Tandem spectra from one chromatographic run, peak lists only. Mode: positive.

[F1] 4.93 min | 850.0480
Product m/z|Height
175.990|57
197.108|48
243.939|44
245.934|118
248.916|62
263.923|43
337.954|50
359.944|67
471.955|47
543.956|78
583.981|56
675.980|64
676.983|52
695.765|47
808.001|999
809.002|180
809.993|54
850.043|133

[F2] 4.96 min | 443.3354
Product m/z|Height
81.068|39
123.085|41
132.980|36
138.136|27
145.094|37
164.116|30
174.112|34
181.129|33
182.116|41
184.883|16
185.115|22
197.145|32
203.184|45
204.186|31
206.130|64
208.130|116
226.141|39
228.141|19
244.150|25
298.852|19
381.188|32
388.203|31
397.714|30
438.104|14
439.973|23
441.300|52
441.336|35
441.359|40
443.334|999

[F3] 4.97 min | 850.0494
Product m/z|Height
221.078|41
227.928|52
243.940|59
245.939|74
254.965|44
297.932|44
319.934|46
389.936|45
431.941|56
543.954|61
655.974|91
675.978|180
808.002|999
809.001|210

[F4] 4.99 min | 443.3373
Product m/z|Height
81.069|32
95.085|62
99.045|48
145.028|74
145.106|66
162.910|62
167.065|59
181.130|72
191.108|23
195.113|59
203.184|88
207.134|49
208.131|92
216.953|25
226.143|75
245.100|62
253.143|49
295.973|25
325.245|68
371.251|25
425.212|38
437.006|28
439.712|46
440.677|18
441.306|52
441.791|17
443.335|999

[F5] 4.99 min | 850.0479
Product m/z|Height
185.951|62
212.915|42
236.961|48
244.928|63
245.939|115
246.922|66
264.929|64
299.923|43
319.932|41
368.985|94
431.952|46
543.946|54
563.969|103
675.981|127
693.997|83
808.001|999
808.999|221
850.058|128

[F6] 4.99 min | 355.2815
Product m/z|Height
89.058|93
118.081|122
121.075|78
171.062|127
173.081|57
182.114|195
183.116|153
222.050|109
279.223|31
279.253|65
293.166|135
293.205|86
340.265|78
353.221|75
353.260|106
355.284|999

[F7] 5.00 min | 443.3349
Product m/z|Height
81.068|106
109.065|80
163.111|46
184.889|80
226.146|63
234.984|48
301.148|75
360.030|70
375.208|60
443.335|999

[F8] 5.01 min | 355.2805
Product m/z|Height
95.087|90
99.044|69
115.965|51
139.988|71
143.095|78
200.133|90
213.182|90
229.227|113
230.138|138
293.165|131
331.291|30
332.086|32
333.297|62
333.820|46
344.827|39
353.229|163
355.277|999

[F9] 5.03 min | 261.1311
Product m/z|Height
195.056|113
232.147|134
259.109|98
261.131|999

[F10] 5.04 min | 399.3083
Product m/z|Height
76.932|33
81.069|57
145.048|45
284.176|38
327.165|16
355.043|30
369.791|49
399.309|999

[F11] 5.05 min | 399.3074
Product m/z|Height
161.132|43
190.935|39
223.070|40
223.996|36
225.101|50
227.128|36
309.217|24
333.824|45
334.035|41
337.808|38
369.855|34
397.370|63
399.308|999

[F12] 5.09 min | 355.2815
Product m/z|Height
82.943|85
115.971|113
173.076|61
198.895|63
215.118|87
219.906|73
226.107|174
245.122|49
267.850|42
308.112|71
313.259|108
317.667|108
328.817|61
331.293|94
353.224|59
355.279|999

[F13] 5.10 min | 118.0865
Product m/z|Height
76.933|87
118.086|999

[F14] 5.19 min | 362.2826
Product m/z|Height
81.073|110
82.071|95
105.074|113
109.085|76
109.100|64
114.091|66
128.063|81
129.071|176
130.112|81
149.024|201
156.138|203
163.075|61
185.081|91
196.167|59
199.168|81
210.918|73
226.214|49
290.881|64
306.246|78
308.215|54
308.297|999
309.292|145
326.302|223
344.265|103
345.272|54
345.791|71

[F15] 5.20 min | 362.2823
Product m/z|Height
121.963|61
130.077|71
162.119|63
164.069|55
167.037|63
180.182|46
183.104|78
227.184|50
249.121|99
255.228|42
308.292|999
309.294|133
326.305|174
327.303|48
344.255|93
344.273|128
345.272|63
349.813|57
362.284|40

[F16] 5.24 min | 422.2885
Product m/z|Height
89.061|43
90.064|35
121.065|40
121.101|33
124.088|40
129.066|37
134.058|66
135.078|36
135.114|48
153.093|41
153.134|43
157.090|49
181.120|59
189.106|79
199.206|40
204.140|32
206.149|29
208.137|54
209.114|41
227.202|95
232.132|29
235.148|35
239.146|138
250.144|273
251.150|162
253.196|47
296.865|45
297.141|45
310.167|118
337.321|33
348.269|32
355.173|56
363.094|35
378.766|39
394.771|44
422.289|999

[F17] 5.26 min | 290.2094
Product m/z|Height
85.103|108
89.059|44
99.117|78
127.152|93
166.098|73
183.185|61
188.117|88
188.149|47
227.204|306
228.211|81
239.882|56
247.209|73
278.056|91
287.823|39
290.209|999

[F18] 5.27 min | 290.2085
Product m/z|Height
89.064|134
106.939|59
127.008|91
166.089|88
176.954|104
184.180|69
197.079|99
211.855|88
218.153|131
226.938|120
227.073|64
227.205|208
232.170|53
290.209|999

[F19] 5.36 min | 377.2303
Product m/z|Height
87.046|130
102.055|127
125.098|121
128.058|184
141.115|151
143.083|229
144.092|97
146.067|103
156.063|118
173.062|136
189.098|124
199.114|109
209.131|166
227.198|103
228.106|66
228.200|112
236.171|121
241.091|87
245.115|85
263.040|97
265.097|115
302.227|81
329.248|78
333.868|78
350.841|109
354.769|109
375.160|75
375.250|151
377.231|999

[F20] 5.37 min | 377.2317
Product m/z|Height
85.103|66
89.059|66
99.112|48
133.088|95
142.077|47
144.085|55
151.092|62
165.071|78
171.077|21
173.094|50
189.088|81
199.109|35
219.125|55
227.205|48
269.836|48
275.908|48
293.080|38
307.136|41
317.809|48
319.259|57
341.830|35
373.372|78
375.188|60
375.250|78
377.231|999

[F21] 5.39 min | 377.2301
Product m/z|Height
121.103|96
128.062|105
129.070|99
143.090|158
172.090|90
177.083|99
189.095|133
189.163|50
190.089|127
215.887|68
217.130|149
227.209|102
245.116|121
247.070|81
248.033|56
301.218|109
375.241|62
375.278|81
377.231|999

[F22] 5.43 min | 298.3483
Product m/z|Height
95.008|653
99.042|519
137.131|673
155.145|673
156.173|749
158.190|749
165.162|615
186.221|999
205.159|519
235.237|423
248.015|576
251.912|673
251.939|384
279.235|615
279.272|500
282.279|596

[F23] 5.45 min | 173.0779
Product m/z|Height
82.077|55
125.961|118
126.973|104
143.973|63
173.079|999

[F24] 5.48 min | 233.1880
Product m/z|Height
83.084|523
97.062|507
155.093|523
156.083|571
159.115|571
161.093|444
172.097|650
187.113|682
189.122|349
201.132|571
203.141|935
217.160|999
218.159|206

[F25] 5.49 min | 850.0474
Product m/z|Height
164.959|74
173.995|43
182.970|50
192.002|46
245.935|192
246.918|57
248.918|65
319.931|66
543.969|59
675.981|123
807.999|999
809.002|119
847.529|43
850.047|89

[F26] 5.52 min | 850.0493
Product m/z|Height
175.988|101
185.949|79
212.918|57
226.919|45
241.147|40
243.941|56
245.938|179
246.919|113
256.983|41
257.932|54
299.927|175
319.927|52
411.947|42
561.966|47
675.981|100
676.978|51
694.001|58
808.003|999
809.011|189
810.007|55
847.551|57
848.545|56

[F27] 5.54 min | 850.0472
Product m/z|Height
245.934|112
246.925|125
248.928|49
319.928|43
411.932|40
431.944|62
523.956|53
563.964|57
675.976|79
676.994|57
808.004|999
809.007|174
850.053|141

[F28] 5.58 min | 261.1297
Product m/z|Height
208.894|18
236.884|23
256.898|17
259.117|161
261.133|999

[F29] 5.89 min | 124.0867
Product m/z|Height
79.056|307
124.085|999

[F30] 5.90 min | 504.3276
Product m/z|Height
88.111|68
107.051|57
113.058|39
117.086|60
149.056|50
163.071|57
163.108|42
165.087|145
173.079|52
192.119|44
193.093|49
208.134|49
216.091|41
224.144|46
232.131|20
235.139|55
236.129|41
249.134|42
254.134|24
254.178|39
256.138|59
305.169|41
312.293|33
318.896|21
325.226|90
332.182|90
432.757|46
437.353|65
444.293|49
445.017|28
470.332|52
496.201|52
501.320|23
502.293|88
504.331|999

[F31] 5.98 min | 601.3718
Product m/z|Height
83.087|74
87.045|81
95.082|55
107.049|93
108.050|64
122.059|70
147.077|197
149.056|72
159.075|72
163.113|999
173.058|89
177.057|53
185.132|76
189.099|76
213.036|102
219.177|286
228.943|57
251.135|64
267.123|456
321.207|59
323.145|76
323.182|602
324.194|182
336.159|72
400.841|72
415.172|95
416.170|123
433.132|70
433.197|318
446.865|59
471.223|106
527.306|161
528.306|112
583.372|115
587.631|59
598.389|55

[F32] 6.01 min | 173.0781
Product m/z|Height
144.979|85
149.957|104
173.078|999

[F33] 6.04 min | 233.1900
Product m/z|Height
81.068|31
135.110|32
158.070|24
159.121|39
161.097|42
173.101|41
175.120|40
182.911|34
217.161|129
233.190|999

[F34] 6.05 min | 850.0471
Product m/z|Height
245.935|57
266.926|48
299.931|42
319.924|45
655.979|50
675.984|70
808.000|999
809.003|101
850.048|152

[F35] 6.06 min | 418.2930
Product m/z|Height
89.061|40
178.072|40
205.116|24
212.002|34
222.231|28
227.202|57
229.148|47
290.190|48
311.295|44
330.845|58
399.116|47
403.351|37
412.953|31
416.274|156
418.291|999

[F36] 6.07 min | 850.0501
Product m/z|Height
245.935|47
248.916|54
675.988|85
808.001|999
809.000|109
850.049|100

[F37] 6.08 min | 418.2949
Product m/z|Height
136.114|101
149.026|104
156.943|85
176.154|123
177.161|123
304.147|72
306.160|79
332.718|69
336.179|69
336.215|41
336.279|63
359.944|76
360.265|104
364.302|113
379.301|76
392.761|107
416.119|69
416.280|217
418.295|999

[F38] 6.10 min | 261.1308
Product m/z|Height
105.066|58
151.100|37
179.103|47
187.923|41
199.168|42
245.059|42
249.915|27
259.114|75
261.130|999

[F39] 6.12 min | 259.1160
Product m/z|Height
103.075|48
153.098|37
165.124|39
227.889|37
240.259|44
257.108|35
257.263|65
259.114|999

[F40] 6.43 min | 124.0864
Product m/z|Height
123.090|143
124.086|999

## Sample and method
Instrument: maXis
Sample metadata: method: RP C18 LC-MS/MS positive, maXis qTOF; run type: blank
Project: AMG 500 antibiotics 09222016
